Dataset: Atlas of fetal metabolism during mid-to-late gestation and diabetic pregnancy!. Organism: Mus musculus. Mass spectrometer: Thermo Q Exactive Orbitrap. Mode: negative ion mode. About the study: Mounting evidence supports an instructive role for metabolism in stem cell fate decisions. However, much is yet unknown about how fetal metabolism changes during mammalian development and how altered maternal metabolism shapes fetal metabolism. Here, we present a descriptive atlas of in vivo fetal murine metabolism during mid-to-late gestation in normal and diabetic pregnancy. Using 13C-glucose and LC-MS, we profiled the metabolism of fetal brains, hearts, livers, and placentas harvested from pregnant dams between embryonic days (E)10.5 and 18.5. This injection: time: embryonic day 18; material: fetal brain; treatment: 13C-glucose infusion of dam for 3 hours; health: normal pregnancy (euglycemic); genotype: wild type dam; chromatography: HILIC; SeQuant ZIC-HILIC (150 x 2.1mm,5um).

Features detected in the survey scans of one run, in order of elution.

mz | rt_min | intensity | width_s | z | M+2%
230.9845 | 8.33 | 1.8e4 | 22 | - | -
150.9926 | 8.38 | 1.1e5 | 22 | - | -
203.0656 | 8.38 | 9.9e4 | 18 | - | -
427.0507 | 8.38 | 9.0e4 | 18 | - | -
409.0406 | 8.38 | 8.8e4 | 15 | - | -
191.0484 | 8.38 | 4.4e4 | 18 | - | -
498.0735 | 8.38 | 3.6e4 | 12 | - | -
355.0499 | 8.38 | 2.9e4 | 25 | - | -
152.9787 | 8.38 | 2.8e4 | 12 | - | -
94.9913 | 8.38 | 2.7e4 | 62 | - | -
129.0335 | 8.38 | 2.4e4 | 22 | - | -
390.9791 | 8.38 | 2.3e4 | 18 | - | -
495.0392 | 8.43 | 1.3e5 | 13 | - | -
229.0813 | 8.43 | 1.3e5 | 19 | - | -
224.0218 | 8.43 | 5.6e4 | 22 | - | -
362.0295 | 8.43 | 4.8e4 | 12 | - | -
393.0924 | 8.43 | 4.6e4 | 13 | - | -
385.0484 | 8.43 | 4.1e4 | 13 | - | -
317.1085 | 8.43 | 3.9e4 | 22 | - | -
337.0394 | 8.43 | 3.7e4 | 25 | - | -
425.0356 | 8.43 | 3.6e4 | 19 | - | -
417.0498 | 8.43 | 3.4e4 | 12 | - | -
302.9944 | 8.43 | 3.0e4 | 15 | - | -
345.0082 | 8.43 | 2.9e4 | 13 | - | -
74.9921 | 8.43 | 2.6e4 | 53 | - | -
184.9527 | 8.43 | 1.7e4 | 35 | - | -
258.0369 | 8.49 | 2.0e5 | 22 | - | -
379.0262 | 8.49 | 1.7e5 | 19 | 1 | -
515.0522 | 8.49 | 1.6e5 | 19 | - | -
533.0629 | 8.49 | 1.4e5 | 12 | - | -
232.0087 | 8.49 | 1.4e5 | 16 | - | -
628.0527 | 8.49 | 1.1e5 | 16 | - | -
817.1059 | 8.49 | 1.0e5 | 12 | - | -
534.0621 | 8.49 | 8.8e4 | 12 | - | -
120.9790 | 8.49 | 8.6e4 | 16 | - | -
305.5419 | 8.49 | 5.5e4 | 12 | - | -
313.0025 | 8.49 | 4.0e4 | 22 | - | -
517.1089 | 8.49 | 3.7e4 | 16 | - | -
598.0317 | 8.49 | 3.7e4 | 12 | - | -
326.0362 | 8.49 | 2.9e4 | 16 | - | -
182.9732 | 8.49 | 2.5e4 | 37 | - | -
147.0755 | 8.49 | 2.2e4 | 25 | - | -
182.9478 | 8.49 | 2.0e4 | 16 | - | -
611.0869 | 8.54 | 2.1e5 | 19 | - | -
361.0158 | 8.54 | 2.0e5 | 12 | - | -
316.0324 | 8.54 | 1.9e5 | 19 | - | -
171.0393 | 8.54 | 1.6e5 | 19 | - | -
448.0017 | 8.54 | 1.1e5 | 12 | - | -
189.0498 | 8.54 | 7.0e4 | 25 | - | -
80.9634 | 8.54 | 6.1e4 | 31 | - | -
319.0416 | 8.54 | 5.6e4 | 16 | - | -
778.0759 | 8.54 | 4.9e4 | 16 | - | -
616.1459 | 8.54 | 4.9e4 | 16 | - | -
166.0126 | 8.54 | 4.5e4 | 25 | - | -
211.0238 | 8.54 | 4.5e4 | 16 | - | -
503.9963 | 8.54 | 4.0e4 | 16 | - | -
364.0253 | 8.54 | 3.8e4 | 9 | - | -
274.0401 | 8.54 | 3.3e4 | 25 | - | -
116.9578 | 8.54 | 2.8e4 | 62 | - | -
209.9933 | 8.54 | 2.6e4 | 12 | - | -
184.9319 | 8.54 | 2.2e4 | 38 | - | -
365.0504 | 8.54 | 2.2e4 | 19 | - | -
151.5189 | 8.54 | 2.2e4 | 12 | - | -
426.1246 | 8.54 | 2.0e4 | 19 | - | -
178.0702 | 8.54 | 2.0e4 | 16 | - | -
185.0800 | 8.54 | 1.9e4 | 40 | - | -
91.0487 | 8.54 | 1.7e4 | 19 | - | -
73.0278 | 8.59 | 1.8e5 | 25 | - | -
99.0070 | 8.59 | 1.5e5 | 34 | - | -
193.0263 | 8.59 | 1.5e5 | 34 | - | -
168.9890 | 8.59 | 1.4e5 | 18 | - | -
464.0449 | 8.59 | 9.9e4 | 15 | - | -
212.5057 | 8.59 | 7.3e4 | 18 | - | -
447.9882 | 8.59 | 5.9e4 | 22 | - | -
853.0467 | 8.59 | 5.7e4 | 12 | - | -
312.0237 | 8.59 | 5.0e4 | 15 | - | -
131.0242 | 8.59 | 4.7e4 | 18 | - | -
171.9989 | 8.59 | 4.4e4 | 12 | - | -
400.0531 | 8.59 | 4.3e4 | 12 | - | -
339.0549 | 8.59 | 4.2e4 | 16 | - | -
74.0312 | 8.59 | 4.1e4 | 22 | - | -
373.0272 | 8.59 | 3.9e4 | 12 | - | -
305.0400 | 8.59 | 3.3e4 | 12 | - | -
275.0431 | 8.59 | 3.0e4 | 12 | - | -
106.5054 | 8.59 | 2.5e4 | 15 | - | -
115.0486 | 8.64 | 2.0e5 | 31 | - | -
567.0375 | 8.64 | 2.0e5 | 19 | 1 | -
140.0263 | 8.64 | 1.9e5 | 12 | - | -
708.0563 | 8.64 | 1.4e5 | 19 | 1 | -
398.1280 | 8.64 | 1.3e5 | 22 | - | -
290.9660 | 8.64 | 1.3e5 | 19 | - | -
492.0637 | 8.64 | 9.2e4 | 16 | - | -
139.9986 | 8.64 | 9.1e4 | 25 | - | -
202.0704 | 8.64 | 4.8e4 | 31 | - | -
774.1006 | 8.64 | 4.4e4 | 13 | - | -
117.0307 | 8.64 | 3.5e4 | 15 | - | -
426.1101 | 8.64 | 3.3e4 | 12 | - | -
171.1010 | 8.64 | 2.9e4 | 47 | - | -
286.0318 | 8.64 | 2.8e4 | 19 | - | -
91.0294 | 8.64 | 2.7e4 | 31 | - | -
